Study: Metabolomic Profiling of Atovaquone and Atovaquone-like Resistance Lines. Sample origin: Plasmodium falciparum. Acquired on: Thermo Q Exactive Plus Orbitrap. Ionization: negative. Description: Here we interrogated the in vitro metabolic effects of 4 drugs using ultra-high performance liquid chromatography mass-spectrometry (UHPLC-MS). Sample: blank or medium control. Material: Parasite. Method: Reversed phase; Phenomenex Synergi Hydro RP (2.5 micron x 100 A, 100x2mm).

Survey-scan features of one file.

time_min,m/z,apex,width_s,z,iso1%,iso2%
19.33,372.250,1.1e5,20,-,-,-
19.33,691.501,7.7e4,9,-,-,-
19.33,650.547,6.4e4,7,-,-,-
19.34,703.539,3.8e5,5,1,41,-
19.34,636.460,2.2e5,5,1,35,-
19.34,595.506,2.0e5,5,1,34,-
19.34,717.518,1.6e5,6,1,38,-
19.34,658.442,1.0e5,4,-,-,-
19.34,617.488,1.0e5,4,-,-,-
19.34,553.422,8.0e4,6,-,-,-
19.34,369.312,7.1e4,17,-,-,-
19.34,564.438,6.6e4,4,-,-,-
19.34,469.365,6.0e4,12,-,-,-
19.34,525.391,5.8e4,6,-,-,-
19.35,263.213,2.1e5,7,1,16,-
19.35,568.433,1.7e5,9,1,31,-
19.35,304.192,1.6e5,7,-,-,-
19.35,535.412,9.9e4,6,-,-,-
19.35,610.444,8.9e4,9,-,-,-
19.36,604.470,2.6e5,5,1,42,-
19.36,537.391,2.3e5,5,1,30,-
19.36,347.234,1.1e5,15,-,-,-
19.36,566.418,1.1e5,7,1,41,-
19.36,495.344,1.1e5,9,-,-,-
19.36,301.250,1.1e5,7,-,-,-
19.36,562.423,9.2e4,13,-,-,-
19.36,564.402,8.8e4,9,-,-,-
19.36,467.222,8.6e4,9,-,-,-
19.36,617.465,7.6e4,6,-,-,-
19.36,567.402,6.7e4,10,-,-,-
19.36,411.250,6.6e4,25,-,-,-
19.36,398.266,6.4e4,16,-,-,-
19.36,559.374,6.3e4,8,-,-,-
19.36,332.244,6.3e4,8,-,-,-
19.36,373.244,6.0e4,10,-,-,-
19.37,350.195,3.3e5,6,1,15,-
19.37,355.224,3.1e5,9,1,18,-
19.37,373.220,2.6e5,7,-,-,-
19.37,551.407,1.4e5,8,1,35,-
19.37,608.428,1.2e5,8,1,38,-
19.37,610.481,7.3e4,8,-,-,-
19.37,622.481,6.1e4,10,-,-,-
19.37,324.291,5.9e4,7,-,-,-
19.38,470.397,1.0e5,14,-,-,-
19.38,603.438,6.3e4,3,-,-,-
19.38,716.334,5.8e4,3,-,-,-
19.39,280.179,2.7e5,6,1,16,-
19.39,469.329,2.5e5,8,1,23,-
19.39,372.214,1.9e5,7,-,-,-
19.39,413.266,1.5e5,12,-,-,-
19.39,618.449,1.2e5,8,-,-,-
19.39,550.386,8.9e4,8,-,-,-
19.39,624.496,7.8e4,9,-,-,-
19.39,638.476,6.6e4,16,-,-,-
19.39,552.438,6.3e4,7,-,-,-
19.40,286.202,2.7e5,14,1,17,-
19.40,409.271,1.8e5,12,1,21,-
19.40,609.460,1.7e5,6,1,40,-
19.40,441.170,1.4e5,6,-,-,-
19.40,569.418,1.3e5,6,-,-,-
19.40,529.137,1.2e5,6,-,-,-
19.40,644.465,1.1e5,5,1,37,-
19.40,341.161,1.1e5,6,-,-,-
19.40,453.370,2.6e5,6,1,24,-
19.40,385.308,2.4e5,8,1,23,-
19.40,385.179,2.1e5,6,1,25,-
19.40,293.187,1.6e5,6,-,-,-
19.40,269.223,6.6e4,8,-,-,-
19.40,265.192,5.8e4,19,-,-,-
19.41,385.227,1.3e5,8,-,-,-
19.41,336.195,1.2e5,6,-,-,-
19.41,393.349,1.1e5,8,-,-,-
19.41,590.418,1.0e5,6,-,-,-
19.41,319.216,7.7e4,7,-,-,-
19.41,387.250,6.0e4,12,-,-,-
19.41,788.944,5.9e4,4,-,-,-
19.42,592.433,1.8e5,8,1,32,-
19.42,667.538,8.3e4,4,-,-,-
19.43,311.234,2.3e5,14,1,18,-
19.43,274.203,2.0e5,7,-,-,-
19.43,588.402,1.2e5,5,-,-,-
19.43,393.968,1.1e5,5,-,-,-
19.43,747.565,1.0e5,5,-,-,-
19.43,396.239,7.2e4,44,-,-,-
19.43,579.402,7.0e4,12,-,-,-
19.43,347.211,6.8e4,6,-,-,-
19.43,440.264,6.6e4,5,-,-,-
19.43,561.391,5.8e4,8,-,-,-
19.44,316.250,4.1e5,6,1,19,-
19.44,283.211,3.3e5,10,-,-,-
19.44,294.208,2.5e5,14,-,-,-
19.44,305.208,2.0e5,6,-,-,-
19.44,405.259,1.5e5,15,1,25,-
19.44,383.292,1.4e5,16,-,-,-
19.44,388.233,1.3e5,6,-,-,-
19.44,322.239,1.2e5,7,-,-,-
19.44,355.297,1.2e5,21,-,-,-
19.44,336.218,1.2e5,56,-,-,-
19.44,389.291,1.1e5,23,-,-,-
19.44,639.470,1.1e5,5,-,-,-
19.44,257.176,1.1e5,6,-,-,-
19.44,494.397,1.0e5,6,-,-,-
19.44,489.213,9.6e4,17,-,-,-
19.44,368.292,9.6e4,11,-,-,-
19.44,404.262,8.5e4,15,-,-,-
19.44,391.274,8.5e4,9,-,-,-
19.44,394.333,8.1e4,8,-,-,-
19.44,332.223,8.1e4,9,-,-,-
19.44,563.407,8.0e4,6,-,-,-
19.44,444.308,7.9e4,9,-,-,-
19.44,549.391,7.4e4,10,-,-,-
19.44,293.224,6.8e4,8,-,-,-
19.44,990.153,6.1e4,3,-,-,-
19.44,316.169,6.1e4,6,-,-,-
19.44,368.154,6.0e4,16,-,-,-
19.44,542.479,5.8e4,9,-,-,-
19.45,323.271,2.7e5,6,-,-,-
19.45,435.270,1.6e5,5,-,-,-
19.45,425.266,1.3e5,8,-,-,-
19.45,522.355,8.3e4,11,-,-,-
19.45,507.344,8.2e4,8,-,-,-
19.45,434.273,8.1e4,5,-,-,-
19.45,415.282,7.6e4,18,-,-,-
19.46,384.240,2.3e5,8,1,24,-
19.46,283.111,5.8e4,17,-,-,-
19.47,521.360,9.1e4,7,-,-,-
19.47,379.224,7.4e4,10,-,-,-
19.47,389.245,6.2e4,13,-,-,-
19.48,382.260,1.7e5,23,-,-,-
19.48,251.153,1.2e5,6,-,-,-
19.48,330.184,1.0e5,7,-,-,-
19.48,323.198,7.5e4,5,-,-,-
19.48,283.203,6.5e4,13,-,-,-
19.48,400.318,6.4e4,7,-,-,-
19.48,302.189,6.0e4,7,-,-,-
19.48,426.298,5.8e4,8,-,-,-
19.49,544.966,3.4e5,5,1,12,-
19.49,386.255,2.0e5,18,1,26,-
19.49,439.318,1.7e5,13,1,27,-
19.49,362.282,1.4e5,6,-,-,-
19.49,457.401,1.3e5,10,-,-,-
19.49,457.365,1.2e5,11,-,-,-
19.49,296.223,1.0e5,8,-,-,-
19.49,255.160,8.7e4,14,-,-,-
19.49,394.308,7.3e4,7,-,-,-
19.49,420.324,6.6e4,10,-,-,-
19.49,364.250,6.5e4,17,-,-,-
19.50,497.360,9.3e4,15,-,-,-
19.51,358.224,2.0e5,83,1,23,-
19.51,290.176,1.8e5,8,-,-,-
19.51,318.229,1.6e5,16,-,-,-
19.51,501.250,9.9e4,8,-,-,-
19.51,381.248,8.3e4,7,-,-,-
19.52,425.339,3.9e5,9,1,25,-
19.52,607.506,9.3e4,7,-,-,-
19.52,350.282,9.3e4,7,-,-,-
19.52,306.184,6.0e4,10,-,-,-
19.52,361.250,5.9e4,8,-,-,-
19.53,252.161,3.7e5,7,1,16,-
19.53,350.234,2.4e5,19,1,21,-
19.53,609.522,2.3e5,5,1,35,-
19.53,621.522,1.6e5,5,1,30,-
19.53,597.522,1.6e5,5,1,36,-
19.53,692.559,1.1e5,5,-,-,-
19.53,593.527,1.1e5,6,1,44,-
19.53,611.538,1.0e5,5,-,-,-
19.53,626.548,7.8e4,6,-,-,-
19.53,288.218,7.2e4,5,-,-,-
19.53,595.506,5.8e4,5,-,-,-
19.54,277.145,4.3e5,5,1,18,-
19.54,740.511,2.6e5,5,1,57,-
19.54,356.317,1.1e5,16,-,-,-
19.54,485.433,9.7e4,6,-,-,-
19.54,555.475,9.0e4,6,-,-,-
19.54,430.338,8.1e4,6,-,-,-
19.54,719.570,8.0e4,5,-,-,-
19.54,576.511,8.0e4,4,-,-,-
19.54,570.522,7.4e4,10,-,-,-
19.54,401.266,7.0e4,15,-,-,-
19.54,585.522,6.9e4,3,-,-,-
19.54,362.245,6.8e4,6,-,-,-
19.54,823.549,6.5e4,5,-,-,-
19.54,749.581,6.3e4,5,-,-,-
19.54,694.575,5.8e4,5,-,-,-
19.55,439.354,2.7e5,10,-,-,-
19.55,514.372,2.7e5,5,-,-,-
19.55,653.621,2.5e5,5,1,41,-
19.55,471.361,1.9e5,6,1,28,23
19.55,463.337,1.7e5,6,-,-,-
19.55,422.295,1.6e5,6,-,-,-
19.55,328.249,1.3e5,8,-,-,-
19.55,491.347,1.3e5,6,-,-,-
19.55,526.495,1.2e5,7,-,-,-
19.55,640.564,1.2e5,5,-,-,-
19.55,675.603,1.2e5,5,1,38,-
19.55,462.341,9.2e4,6,-,-,-
19.55,486.304,9.2e4,5,-,-,-
19.55,316.936,8.4e4,5,-,-,-
19.55,314.939,8.0e4,5,-,-,-
19.55,410.255,7.9e4,43,-,-,-
